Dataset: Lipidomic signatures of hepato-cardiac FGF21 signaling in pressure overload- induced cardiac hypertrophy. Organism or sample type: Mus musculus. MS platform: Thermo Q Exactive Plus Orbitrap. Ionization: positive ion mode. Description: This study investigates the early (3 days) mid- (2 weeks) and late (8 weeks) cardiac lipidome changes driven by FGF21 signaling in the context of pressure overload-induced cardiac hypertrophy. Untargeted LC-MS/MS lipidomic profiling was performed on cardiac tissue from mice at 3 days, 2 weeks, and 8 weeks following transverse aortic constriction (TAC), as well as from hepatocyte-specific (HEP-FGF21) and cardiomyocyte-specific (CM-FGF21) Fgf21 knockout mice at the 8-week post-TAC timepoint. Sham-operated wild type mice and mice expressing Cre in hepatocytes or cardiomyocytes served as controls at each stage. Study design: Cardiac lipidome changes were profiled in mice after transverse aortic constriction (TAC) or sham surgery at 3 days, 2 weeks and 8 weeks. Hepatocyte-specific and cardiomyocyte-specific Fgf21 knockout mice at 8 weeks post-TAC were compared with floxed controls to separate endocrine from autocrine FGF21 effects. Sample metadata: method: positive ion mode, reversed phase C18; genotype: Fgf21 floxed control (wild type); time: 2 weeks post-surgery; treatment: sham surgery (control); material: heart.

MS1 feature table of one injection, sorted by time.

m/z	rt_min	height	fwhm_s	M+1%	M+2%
766.6920	15.43	3.5e5	8	-	-
740.6763	15.43	3.3e5	12	-	-
1431.0027	15.43	3.2e5	8	-	-
1459.9948	15.43	2.5e5	17	-	-
636.5564	15.43	1.8e5	33	-	-
152.0704	15.43	1.3e5	357	-	-
385.2730	15.47	4.1e5	12	-	-
1080.8946	15.50	1.5e6	8	80	33
519.7406	15.50	1.1e6	6	-	-
958.7854	15.50	1.0e6	8	-	-
860.7710	15.50	6.2e5	8	-	-
1013.8089	15.50	4.4e5	10	-	-
976.7443	15.50	3.2e5	10	-	-
1041.8387	15.50	2.5e5	16	-	-
1488.0243	15.50	2.0e5	16	-	-
348.3251	15.50	1.4e5	56	-	-
754.6917	15.53	2.1e5	10	-	-
506.3324	15.53	1.9e5	208	-	-
879.7442	15.57	1.7e6	6	-	-
504.3525	15.57	1.9e5	27	-	-
474.3061	15.57	1.9e5	212	-	-
446.2742	15.57	1.8e5	18	-	-
502.3737	15.57	1.7e5	231	-	-
179.1063	15.57	1.6e5	14	-	-
184.1805	15.57	1.6e5	85	-	-
1056.8342	15.60	9.9e5	12	57	27
502.3155	15.60	6.1e5	77	43	-
376.2326	15.60	2.3e5	210	-	-
416.2640	15.60	2.1e5	208	-	-
422.2743	15.60	1.8e5	80	-	-
432.2584	15.60	1.7e5	16	-	-
227.1749	15.60	1.6e5	43	-	-
420.2584	15.60	1.6e5	35	-	-
962.7924	15.64	1.6e6	14	64	-
991.8242	15.64	1.5e6	14	-	-
999.7916	15.64	1.3e6	10	-	-
1030.8508	15.64	1.3e6	20	92	-
1004.8348	15.64	1.2e6	10	92	-
1044.8587	15.64	7.3e5	12	-	-
1228.9237	15.64	4.7e5	8	109	-
806.7233	15.64	4.5e5	10	-	-
977.7549	15.64	4.0e5	16	71	-
1074.8447	15.64	3.0e5	18	-	-
344.2426	15.64	2.4e5	235	-	-
402.2483	15.64	2.2e5	202	-	-
364.2323	15.64	1.7e5	329	-	-
1430.0076	15.67	1.2e6	14	88	38
832.7390	15.67	1.1e6	8	57	-
984.8005	15.67	9.4e5	10	-	-
1421.0192	15.67	8.0e5	8	102	-
1028.8622	15.67	6.3e5	8	-	-
1403.9939	15.67	6.2e5	8	86	-
488.3213	15.67	1.4e5	18	-	-
603.5347	15.71	1.6e6	10	45	-
1474.0526	15.71	1.4e6	10	-	-
1066.8788	15.71	1.2e6	8	70	-
1482.0388	15.71	1.0e6	10	94	46
1457.0261	15.71	9.8e5	10	-	-
1053.8665	15.71	2.8e5	8	-	-
408.2947	15.71	1.4e5	12	-	-
404.2999	15.71	1.1e5	12	-	-
1032.8667	15.74	1.0e6	14	74	-
1006.8504	15.74	9.8e5	22	84	-
953.7286	15.74	6.9e5	10	71	-
1046.8722	15.74	5.0e5	8	83	-
222.1484	15.74	1.4e5	16	-	-
934.7615	15.77	9.7e5	6	70	-
768.7076	15.77	7.0e5	8	-	-
1083.9128	15.77	3.2e5	18	-	-
176.1279	15.77	1.5e5	275	-	-
388.2533	15.77	1.4e5	53	-	-
998.7887	15.81	1.4e6	22	-	-
1024.8051	15.81	9.9e5	10	75	-
1094.9091	15.81	3.1e5	23	-	-
396.3316	15.81	3.0e5	225	-	-
450.3066	15.81	2.4e5	229	-	-
1004.7755	15.81	2.2e5	14	-	-
228.1953	15.81	1.6e5	14	-	-
997.8612	15.84	1.4e6	6	-	-
158.1538	15.84	2.7e5	247	-	-
346.2219	15.84	2.5e5	218	-	-
352.3049	15.84	2.0e5	33	-	-
468.3895	15.84	1.9e5	211	-	-
168.1016	15.84	1.6e5	12	-	-
334.2211	15.84	1.6e5	198	-	-
881.7597	15.87	1.5e6	6	-	-
186.0579	15.87	1.4e6	122	-	-
274.2734	15.87	1.1e6	153	-	-
954.8199	15.87	1.0e6	10	-	-
651.5338	15.87	8.6e5	6	-	-
680.4805	15.87	2.0e5	207	-	-
320.2064	15.87	1.9e5	188	-	-
496.4202	15.87	1.7e5	51	-	-
614.4842	15.87	1.6e5	210	-	-
532.3476	15.87	1.5e5	25	-	-
967.8251	15.91	1.1e6	18	-	-
995.8537	15.91	7.1e5	12	-	-
1423.0340	15.91	6.7e5	14	81	-
782.7236	15.91	5.8e5	12	-	-
415.2112	15.91	3.9e5	264	-	-
360.2381	15.91	3.7e5	209	-	-
778.5899	15.91	2.0e5	83	-	-
272.2580	15.91	1.6e5	204	-	-
212.2117	15.91	1.5e5	63	-	-
156.1380	15.91	1.2e5	23	-	-
979.7707	15.94	1.1e6	8	69	-
1000.8044	15.94	8.9e5	14	64	-
808.7390	15.94	6.3e5	8	54	-
1476.0689	15.94	2.9e5	12	-	-
1050.8469	15.98	1.5e6	8	72	-
1070.9093	15.98	4.2e5	14	96	-
1084.9260	15.98	3.6e5	14	-	-
1084.8661	15.98	2.3e5	10	81	-
464.3221	15.98	1.9e5	219	-	-
372.2376	15.98	1.3e5	184	-	-
518.3318	15.98	1.3e5	12	-	-
966.8228	16.01	1.6e6	12	-	-
928.8132	16.01	7.9e5	8	-	-
1008.8671	16.01	7.7e5	10	82	-
1021.8663	16.01	6.5e5	35	-	-
955.7459	16.01	4.3e5	16	-	-
929.7313	16.01	4.2e5	12	-	-
1023.8771	16.01	2.8e5	8	-	-
1048.8911	16.01	2.6e5	25	-	-
460.2903	16.01	1.9e5	219	-	-
408.2953	16.01	1.5e5	182	-	-
444.3314	16.01	1.5e5	21	-	-
472.3270	16.01	1.3e5	183	-	-
981.7870	16.05	1.2e6	8	61	-
988.8314	16.05	9.9e5	8	-	-
1026.8182	16.05	3.2e5	18	67	-
430.3161	16.05	1.9e5	235	-	-
512.4154	16.05	1.3e5	19	-	-
1052.8614	16.08	1.0e6	10	68	-
1014.8456	16.08	2.2e5	14	-	-
474.3425	16.08	1.9e5	182	-	-
692.5224	16.08	1.7e5	74	-	-
432.2591	16.08	1.4e5	186	-	-
890.7953	16.11	1.5e6	12	-	-
551.5032	16.11	1.2e6	8	-	-
883.7747	16.11	8.1e5	12	-	-
474.2849	16.11	3.1e5	270	-	-
239.1484	16.11	3.0e5	49	-	-
318.1908	16.11	2.7e5	327	-	-
332.2061	16.11	2.7e5	70	-	-
300.1438	16.11	2.6e5	61	-	-
434.2741	16.11	2.5e5	43	-	-
275.2767	16.11	2.3e5	29	-	-
246.2422	16.11	2.2e5	33	-	-
392.2638	16.11	2.1e5	223	-	-
565.5661	16.11	1.9e5	59	-	-
182.1903	16.11	1.7e5	159	-	-
388.2321	16.11	1.6e5	14	-	-
362.2166	16.11	1.5e5	196	-	-
748.5420	16.11	1.5e5	16	-	-
272.1850	16.11	1.5e5	23	-	-
436.2903	16.11	1.4e5	65	-	-
516.3530	16.11	1.3e5	178	-	-
227.1273	16.11	1.0e5	23	-	-
968.8385	16.14	1.6e6	10	-	-
998.8734	16.14	1.5e6	6	56	-
930.8228	16.14	1.0e6	8	-	-
1010.8824	16.14	9.7e5	10	-	-
1024.8899	16.14	5.7e5	10	-	-
964.8059	16.14	4.0e5	16	-	-
376.2689	16.14	2.1e5	231	-	-
430.2798	16.14	2.0e5	233	-	-
342.2269	16.14	1.4e5	204	-	-
330.2280	16.14	1.4e5	180	-	-
981.7873	16.18	1.2e6	8	-	-
196.1331	16.18	1.6e5	201	-	-
1002.8220	16.21	1.6e6	6	-	-
810.7550	16.21	1.6e6	8	50	-
1044.8950	16.21	1.4e6	12	77	-
1072.9260	16.21	1.0e6	12	74	-
1086.9422	16.21	7.5e5	14	83	-
888.7826	16.21	7.0e5	10	-	-
1007.8030	16.21	5.8e5	12	-	-
386.2898	16.21	1.3e5	177	-	-
983.8022	16.25	1.4e6	10	73	-
374.2533	16.25	3.3e5	210	-	-
1078.8792	16.25	3.0e5	8	-	-
832.7755	16.25	3.0e5	14	-	-
239.2244	16.25	1.9e5	8	-	-
228.1956	16.25	1.6e5	170	-	-
518.3322	16.25	1.6e5	166	-	-
957.7873	16.28	1.4e6	10	63	-
859.7951	16.28	1.1e6	10	-	-
1054.8786	16.28	6.0e5	16	78	-
1075.9449	16.28	5.4e5	23	-	-
990.8476	16.32	1.6e6	8	-	-
1016.8640	16.32	6.2e5	8	-	-
563.5398	16.32	5.6e5	14	-	-
1089.9608	16.32	4.9e5	17	-	-
960.8377	16.32	2.5e5	12	-	-
638.6561	16.32	1.2e5	179	-	-
866.8177	16.35	1.5e6	6	-	-
960.8674	16.35	1.4e6	10	-	-
1080.8921	16.35	2.2e5	8	-	-
446.2748	16.35	1.4e5	184	-	-
